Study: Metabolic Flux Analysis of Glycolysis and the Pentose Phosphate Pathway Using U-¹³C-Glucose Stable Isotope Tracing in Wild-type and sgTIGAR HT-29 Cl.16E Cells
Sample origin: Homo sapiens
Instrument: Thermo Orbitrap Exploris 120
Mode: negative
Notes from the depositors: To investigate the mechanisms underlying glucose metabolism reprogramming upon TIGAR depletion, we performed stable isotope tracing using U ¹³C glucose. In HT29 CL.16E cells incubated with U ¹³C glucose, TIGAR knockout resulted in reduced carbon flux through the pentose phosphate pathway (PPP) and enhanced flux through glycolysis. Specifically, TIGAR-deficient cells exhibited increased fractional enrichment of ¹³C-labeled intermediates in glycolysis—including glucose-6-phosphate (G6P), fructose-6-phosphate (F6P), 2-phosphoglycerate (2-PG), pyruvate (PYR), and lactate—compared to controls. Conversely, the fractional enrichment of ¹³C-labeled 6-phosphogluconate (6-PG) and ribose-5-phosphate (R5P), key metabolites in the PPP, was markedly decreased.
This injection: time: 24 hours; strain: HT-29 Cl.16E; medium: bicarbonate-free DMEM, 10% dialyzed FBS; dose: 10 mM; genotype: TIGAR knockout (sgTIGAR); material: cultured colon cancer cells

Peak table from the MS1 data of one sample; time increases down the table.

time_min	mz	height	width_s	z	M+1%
0.03	143.9917	3.0e5	1	-	-
0.04	119.9470	4.2e5	3	-	-
0.07	116.9286	4.5e5	1	-	-
0.07	112.0517	3.8e5	2	-	-
0.07	187.8610	2.2e5	12	-	-
0.07	232.9754	4.1e5	15	1	8
0.07	162.8391	2.4e5	6	-	-
0.09	119.9470	4.2e5	5	-	-
0.11	112.0517	4.0e5	10	-	-
0.18	168.9894	5.8e5	3	-	-
0.18	119.9470	4.6e5	1	-	-
0.20	116.9286	4.6e5	5	-	-
0.20	143.9914	3.6e5	3	-	-
0.21	119.9470	4.5e5	2	-	-
0.21	116.9286	4.3e5	2	-	-
0.21	85.0043	2.9e5	4	-	-
0.22	168.9894	5.1e5	2	-	-
0.26	116.9286	4.5e5	1	-	-
0.26	168.9894	5.5e5	4	-	-
0.27	119.9470	4.5e5	2	-	-
0.28	112.0517	3.8e5	2	-	-
0.31	119.9470	4.3e5	3	-	-
0.33	773.5878	2.2e5	2	-	-
0.33	165.0406	2.1e5	1	-	-
0.33	915.5991	6.6e5	2	1	61
0.33	243.8993	4.9e5	2	-	-
0.33	209.9490	3.2e5	2	-	-
0.33	555.3844	2.4e5	1	-	-
0.33	245.8948	2.0e5	2	-	-
0.34	407.2955	1.8e6	2	1	27
0.34	623.0646	1.3e6	2	1	33
0.34	655.4214	1.3e6	2	1	37
0.34	425.3061	1.1e6	2	1	31
0.34	555.2856	9.0e5	2	1	34
0.34	661.4391	8.9e5	2	1	42
0.34	585.3288	8.2e5	2	1	39
0.34	165.0409	7.3e5	2	-	-
0.34	564.3443	7.2e5	2	1	33
0.34	611.0631	6.6e5	2	1	39
0.34	149.0096	4.2e5	1	-	-
0.34	534.2626	3.7e5	2	-	-
0.34	822.9325	3.1e5	2	-	-
0.34	293.1754	2.8e5	1	-	-
0.34	120.0316	2.2e5	9	-	-
0.34	988.9175	2.2e5	1	-	-
0.34	242.1762	1.2e6	2	-	-
0.34	449.1354	1.1e6	2	1	44
0.34	567.2858	1.0e6	2	1	50
0.34	628.0359	8.7e5	1	-	-
0.34	375.1843	6.0e5	2	-	-
0.34	157.1234	5.5e5	3	-	-
0.34	626.0394	4.9e5	2	1	56
0.34	225.0076	3.7e5	1	-	-
0.34	158.9391	2.8e5	2	-	-
0.34	750.4068	2.1e5	1	-	-
0.34	463.0124	2.1e5	1	-	-
0.35	543.2964	1.8e6	2	1	29
0.35	874.4451	1.8e6	2	1	57
0.35	91.0221	1.1e6	2	-	-
0.35	862.4452	1.0e6	1	1	47
0.35	558.2602	7.6e5	2	-	-
0.35	299.0264	6.4e5	2	-	-
0.35	373.0451	5.9e5	2	-	-
0.35	627.0583	5.8e5	2	-	-
0.35	219.1754	5.4e5	2	-	-
0.35	559.2637	4.7e5	1	-	-
0.35	656.9470	4.1e5	2	-	-
0.35	678.3860	3.9e5	1	-	-
0.35	468.9701	3.5e5	1	-	-
0.35	459.2306	3.2e5	1	-	-
0.35	393.2776	3.2e5	1	-	-
0.35	718.4171	2.7e5	2	-	-
0.35	250.1449	1.9e6	2	-	-
0.35	233.1547	1.9e6	2	1	15
0.35	570.2600	1.8e6	1	1	30
0.35	410.2216	1.7e6	2	1	31
0.35	116.9286	1.6e6	3	-	-
0.35	402.1346	6.9e5	2	-	-
0.35	437.2406	6.6e5	2	-	-
0.35	297.0472	6.0e5	4	-	-
0.35	412.1922	4.2e5	1	-	-
0.35	518.9669	3.7e5	1	-	-
0.35	313.0785	3.5e5	2	-	-
0.35	470.2588	3.0e5	1	-	-
0.35	371.0661	2.9e5	1	-	-
0.35	126.9050	2.9e5	2	-	-
0.35	121.0295	2.7e5	1	-	-
0.35	134.0472	2.5e5	7	-	-
0.35	599.0206	2.1e5	2	-	-
0.35	819.5180	1.3e6	3	-	-
0.35	547.3074	8.9e5	1	-	-
0.35	359.1652	8.4e5	3	-	-
0.35	429.1949	8.3e5	2	-	-
0.35	381.2470	5.4e5	2	-	-
0.35	865.5020	4.5e5	2	-	-
0.35	112.9856	3.2e5	2	-	-
0.36	499.3507	1.8e6	2	-	-
0.36	221.1547	1.3e6	3	-	-
0.36	492.0458	9.8e5	2	-	-
0.36	224.0279	9.7e5	4	-	-
0.36	507.2880	9.2e5	2	-	-
0.36	378.1568	8.5e5	2	-	-
0.36	800.3085	7.9e5	2	-	-
0.36	495.3371	7.6e5	1	-	-
0.36	427.0535	6.4e5	2	-	-
0.36	891.3678	6.3e5	2	-	-
0.36	825.5381	5.4e5	4	-	-
0.36	385.3071	5.3e5	1	-	-
0.36	413.1969	4.9e5	2	-	-
0.36	367.2311	4.9e5	1	-	-
0.36	353.2155	4.5e5	2	-	-
0.36	420.1454	3.9e5	2	-	-
0.36	285.0535	3.6e5	2	-	-
0.36	239.0597	1.9e6	4	-	-
0.36	502.3607	1.8e6	2	-	-
0.36	503.3639	1.7e6	2	-	-
0.36	504.3675	1.5e6	2	-	-
0.36	498.3470	1.4e6	2	-	-
0.36	337.3113	1.1e6	2	-	-
0.36	301.3246	1.1e6	2	-	-
0.36	505.3708	9.9e5	2	-	-
0.36	721.2398	8.9e5	2	-	-
0.36	506.3741	8.7e5	1	-	-
0.36	225.0252	7.7e5	4	-	-
0.36	766.2666	7.1e5	1	-	-
0.36	395.2439	6.8e5	2	-	-
0.36	407.1873	6.2e5	2	-	-
0.36	490.9617	5.7e5	1	-	-
0.36	349.1445	4.0e5	1	-	-
0.36	390.2398	3.6e5	2	-	-
0.36	85.9996	3.1e5	18	-	-
0.37	363.2516	2.0e6	2	-	-
0.37	305.2486	2.0e6	3	1	33
0.37	719.2426	1.7e6	2	-	-
0.37	658.5165	1.4e6	2	1	50
0.37	297.3111	1.4e6	2	-	-
0.37	299.3179	1.3e6	3	-	-
0.37	497.3440	1.3e6	2	-	-
0.37	337.2057	1.2e6	1	-	-
0.37	309.2799	1.1e6	3	-	-
0.37	350.1253	9.8e5	1	-	-
0.37	496.3405	9.5e5	2	-	-
0.37	487.0513	8.8e5	1	-	-
0.37	381.2315	8.1e5	1	-	-
0.37	349.2052	7.9e5	2	-	-
0.37	697.4682	7.3e5	1	-	-
0.37	353.2003	6.9e5	3	-	-
0.37	656.5006	6.6e5	2	-	-
0.37	418.9735	5.9e5	2	-	-
0.37	368.2419	5.4e5	2	-	-
0.37	289.0870	1.6e6	2	-	-
0.37	297.3023	1.5e6	3	-	-
0.37	751.2479	1.3e6	2	1	67
0.37	613.5410	1.3e6	2	-	-
0.37	299.3090	1.2e6	3	-	-
0.37	685.2902	1.2e6	2	1	61
0.37	309.1742	1.0e6	2	-	-
0.37	295.2956	9.0e5	3	-	-
0.37	425.0563	7.9e5	3	-	-
0.37	347.1509	6.9e5	1	-	-
0.37	341.2696	6.1e5	4	-	-
0.37	472.0562	6.1e5	3	-	-
0.37	475.2621	6.1e5	2	-	-
0.37	297.2799	5.9e5	2	-	-
0.37	745.5019	5.8e5	3	-	-
0.37	295.3045	5.6e5	2	-	-
0.37	112.0517	5.6e5	69	-	-
0.37	729.2962	5.3e5	2	-	-
0.37	154.9906	5.1e5	2	-	-
0.37	78.8146	5.0e5	2	-	-
0.37	695.2053	4.8e5	2	-	-
0.37	779.5542	4.8e5	4	-	-
0.37	75.9219	4.4e5	1	-	-
0.37	121.2702	3.9e5	2	-	-
0.37	346.2069	2.9e5	2	-	-
0.38	157.0240	2.0e6	1	-	-
0.38	201.0710	1.9e6	4	-	-
0.38	630.4848	1.7e6	2	1	46
0.38	737.2320	1.5e6	2	1	61
0.38	347.2034	1.4e6	2	-	-
0.38	765.2635	1.0e6	2	-	-
0.38	669.4370	9.9e5	2	-	-
0.38	585.5100	9.8e5	2	-	-
0.38	266.1473	8.0e5	3	-	-
0.38	640.4002	7.9e5	2	-	-
0.38	277.1809	7.7e5	1	-	-
0.38	679.2806	7.3e5	1	-	-
0.38	773.5327	6.3e5	4	-	-
0.38	75.7000	6.3e5	2	-	-
0.38	397.2263	4.4e5	4	-	-
0.38	533.4553	4.0e5	3	-	-
0.38	866.5908	4.0e5	4	-	-
0.38	668.4314	3.1e5	2	-	-
0.38	271.2866	1.7e6	3	-	-
0.38	847.6172	1.3e6	6	-	-
0.38	134.8947	1.0e6	2	-	-
0.38	90.0097	8.3e5	1	-	-
0.38	167.1441	7.7e5	2	-	-
0.38	277.2173	7.3e5	2	-	-
0.38	307.2642	4.7e5	2	-	-
0.38	388.3068	3.7e5	3	-	-
0.38	381.1343	3.5e5	2	-	-
0.39	267.2329	2.0e6	3	1	18
0.39	299.2016	1.5e6	2	-	-
0.39	200.0120	9.3e5	1	-	-
0.39	91.0302	9.0e5	1	-	-
0.39	865.6773	6.1e5	4	-	-
0.39	850.6925	4.7e5	4	-	-
0.39	269.2799	1.9e6	4	-	-
0.39	267.2732	1.2e6	3	-	-
0.39	694.2115	7.0e5	2	-	-
0.39	203.0741	6.7e5	4	-	-
0.39	847.6808	6.3e5	2	-	-
0.39	158.0611	5.1e5	2	-	-
0.39	864.5765	4.3e5	2	-	-
0.39	323.1687	4.1e5	2	-	-
0.39	96.9600	3.7e5	2	-	-
0.39	767.5903	2.7e5	2	-	-
0.40	267.2644	1.1e6	2	-	-
0.40	269.2710	9.0e5	3	-	-
0.40	848.6204	6.5e5	6	1	83
0.40	842.5911	6.4e5	3	-	-
0.40	862.6669	5.8e5	5	-	-
0.40	267.1517	5.6e5	2	-	-
0.40	372.2752	5.5e5	3	-	-
0.40	655.2620	5.1e5	2	-	-
0.40	804.5756	4.2e5	3	-	-
0.40	370.2784	1.8e6	4	-	-
0.40	793.5708	1.7e6	6	1	55
0.40	806.6135	1.5e6	6	-	-
0.40	831.6266	1.4e6	6	-	-
0.40	837.6502	1.3e6	5	-	-
0.40	808.6204	1.1e6	5	-	-
0.40	845.6102	1.1e6	6	1	74
0.40	789.6202	7.1e5	5	-	-
0.40	313.1753	5.9e5	3	-	-
0.40	239.2017	5.3e5	2	-	-
0.40	788.5233	4.5e5	3	-	-
0.40	193.0870	4.3e5	2	-	-
0.40	850.5967	3.7e5	3	-	-
0.40	762.5672	3.5e5	3	-	-
0.40	853.6078	3.3e5	2	-	-
0.40	335.2204	3.0e5	2	-	-
0.40	356.2628	1.8e6	3	1	32
0.40	832.6297	1.8e6	5	-	-
0.40	748.5283	1.5e6	4	1	54
0.40	722.5141	1.5e6	3	1	45
0.40	776.5795	1.5e6	6	-	-
0.40	821.6637	1.4e6	5	-	-
0.40	357.1495	1.3e6	4	-	-
0.40	721.5008	1.2e6	3	-	-
0.40	830.6242	1.1e6	5	-	-
0.40	774.5670	9.7e5	5	-	-
0.40	241.2486	9.3e5	2	-	-
0.40	165.0409	9.3e5	1	-	-
0.40	791.6274	8.9e5	5	-	-
0.40	829.6193	8.8e5	5	-	-
0.40	763.5694	7.2e5	3	-	-
0.40	828.6152	7.1e5	5	-	-
0.40	422.3275	7.0e5	2	-	-
0.40	239.2419	6.6e5	3	-	-
0.40	149.0608	6.2e5	3	-	-
0.40	238.0721	5.5e5	2	-	-
0.40	815.6395	5.2e5	4	-	-
0.40	766.5392	5.1e5	2	-	-
0.40	319.2279	5.0e5	3	-	-
0.40	830.5920	4.7e5	2	-	-
0.40	725.5228	4.3e5	3	-	-
0.40	761.5626	4.1e5	2	-	-
0.40	748.5499	3.7e5	3	-	-
0.40	827.6130	3.6e5	2	-	-
0.40	445.1868	3.4e5	2	-	-
0.40	293.2122	3.3e5	2	-	-
0.40	312.2544	3.0e5	2	-	-
0.40	754.2952	2.6e5	2	-	-
0.40	251.2017	2.2e5	2	-	-
0.40	309.1532	2.1e5	2	-	-
0.41	803.5989	1.7e6	5	1	81
0.41	802.5970	1.4e6	6	-	-
0.41	777.5808	1.3e6	5	-	-
0.41	779.5868	1.2e6	5	-	-
0.41	819.6549	1.2e6	5	1	70
0.41	823.6714	1.2e6	5	-	-
0.41	309.2048	7.0e5	3	-	-
0.41	765.5766	6.9e5	3	1	37
0.41	849.6869	6.4e5	5	-	-
0.41	299.0264	5.6e5	1	-	-
0.41	283.1105	5.2e5	2	-	-
0.41	112.9856	5.0e5	2	-	-
0.41	772.5287	4.6e5	3	-	-
0.41	764.5440	4.6e5	2	-	-
0.41	846.6771	3.9e5	4	-	-
0.41	859.6559	3.6e5	2	-	-
0.41	339.2684	3.5e5	3	-	-
0.41	838.5602	3.4e5	2	-	-
0.41	814.6354	3.0e5	2	-	-
0.41	823.6060	2.7e5	2	-	-
0.41	743.5426	2.7e5	4	-	-
0.41	120.0316	2.5e5	2	-	-
0.41	373.1444	2.3e5	3	-	-
0.41	734.4775	2.0e5	2	-	-
0.41	225.1860	9.1e5	2	-	-
0.41	764.5226	8.5e5	4	-	-
0.41	774.5432	5.6e5	3	1	60
0.41	765.5407	5.5e5	2	-	-
0.41	763.5108	5.3e5	2	-	-
0.41	343.2277	4.4e5	2	-	-
0.41	781.5951	3.8e5	4	-	-
0.41	339.1813	3.8e5	2	-	-
0.41	257.1395	3.0e5	2	-	-
0.41	793.6053	3.0e5	2	-	-
0.41	239.2330	2.7e5	2	-	-
0.41	283.1373	2.4e5	2	-	-
0.41	697.3917	2.2e5	2	-	-
0.41	340.2716	2.0e5	2	-	-
0.42	213.1860	1.9e6	2	1	19
0.42	299.2592	1.7e6	4	1	27
0.42	354.2472	1.6e6	3	-	-
0.42	788.5446	1.4e6	5	1	50
0.42	248.9733	1.1e6	2	-	-
0.42	792.5587	1.0e6	5	-	-
0.42	793.6352	9.5e5	4	1	32
0.42	217.9765	9.0e5	1	-	-
0.42	817.6471	8.7e5	4	-	-
0.42	762.5290	8.4e5	4	-	-
0.42	822.6676	8.2e5	5	-	-
0.42	737.5544	4.6e5	2	-	-
0.42	234.9837	4.6e5	1	-	-
0.42	740.5237	4.2e5	2	-	-
0.42	237.2352	3.9e5	2	-	-
0.42	838.6547	3.9e5	4	-	-
0.42	237.2263	3.9e5	2	-	-
0.42	698.5130	2.9e5	3	-	-
0.42	716.5207	2.8e5	3	-	-
0.42	317.2123	2.8e5	2	-	-
0.42	773.5661	2.8e5	3	-	-
0.42	813.6331	2.6e5	2	-	-
0.42	441.2705	2.6e5	2	-	-
0.42	726.5460	2.5e5	3	-	-
0.42	342.2471	2.0e6	3	-	-
0.42	805.6074	2.0e6	6	-	-
0.42	195.1390	1.7e6	2	1	16
0.42	239.1289	1.2e6	2	-	-
0.42	144.0455	1.2e6	1	-	-
0.42	295.2280	9.5e5	3	1	22
0.42	135.0452	9.2e5	1	-	-
0.42	775.5714	7.8e5	5	-	-
0.42	778.5835	7.7e5	5	-	-
0.42	810.6274	6.6e5	4	1	58
0.42	863.6703	5.9e5	5	-	-
0.42	800.5836	5.6e5	4	-	-
0.42	825.6780	4.8e5	6	-	-
0.42	341.2753	4.4e5	3	-	-
0.42	343.2817	4.1e5	2	-	-
0.42	814.5603	3.6e5	4	-	-
0.42	792.6317	3.5e5	5	-	-
0.42	283.2279	3.1e5	3	-	-
0.42	321.2436	2.7e5	3	-	-
0.42	672.4974	2.6e5	4	-	-
0.42	851.5995	2.6e5	2	-	-
0.42	130.0874	2.5e5	6	-	-
0.42	313.2749	2.3e5	2	-	-
0.42	752.5430	2.2e5	1	-	-
0.42	91.0505	2.2e5	35	-	-
0.43	138.0196	1.4e6	1	-	-
0.43	762.5078	9.6e5	4	-	-
0.43	714.5081	7.6e5	3	1	49
0.43	349.1445	6.9e5	3	-	-
0.43	801.5914	6.2e5	4	-	-
0.43	151.0401	5.4e5	1	-	-
0.43	298.1296	4.8e5	5	-	-
0.43	207.1390	4.3e5	1	-	-
0.43	780.5925	4.3e5	4	-	-
0.43	736.4921	3.9e5	3	-	-
0.43	738.5082	3.7e5	2	1	33
0.43	351.1238	3.4e5	2	-	-
0.43	362.2912	3.4e5	3	-	-
0.43	197.0205	3.2e5	2	-	-
0.43	326.2702	3.1e5	2	-	-
0.43	788.6160	3.0e5	3	-	-
0.43	699.5174	2.1e5	2	-	-
0.43	350.2159	2.1e5	2	-	-
0.43	121.0295	1.6e6	1	-	-
0.43	224.0564	9.4e5	1	-	-
0.43	168.9894	9.0e5	26	-	-
0.43	742.5391	5.3e5	3	-	-
0.43	281.1735	3.2e5	2	-	-
0.43	845.6735	2.9e5	4	-	-
0.43	209.2039	2.6e5	2	-	-
0.43	772.5623	2.2e5	2	-	-
0.43	850.6270	2.2e5	2	-	-
0.44	285.2435	3.9e5	3	-	-
0.44	272.2312	3.9e5	3	-	-
0.44	209.0854	3.0e5	1	-	-
0.44	211.2106	3.0e5	2	-	-
0.44	858.6535	2.1e5	4	-	-
0.44	686.4766	2.0e5	3	-	-
0.44	314.2160	4.2e5	3	-	-
0.44	94.0047	3.7e5	1	-	-
0.44	285.1344	2.9e5	3	-	-
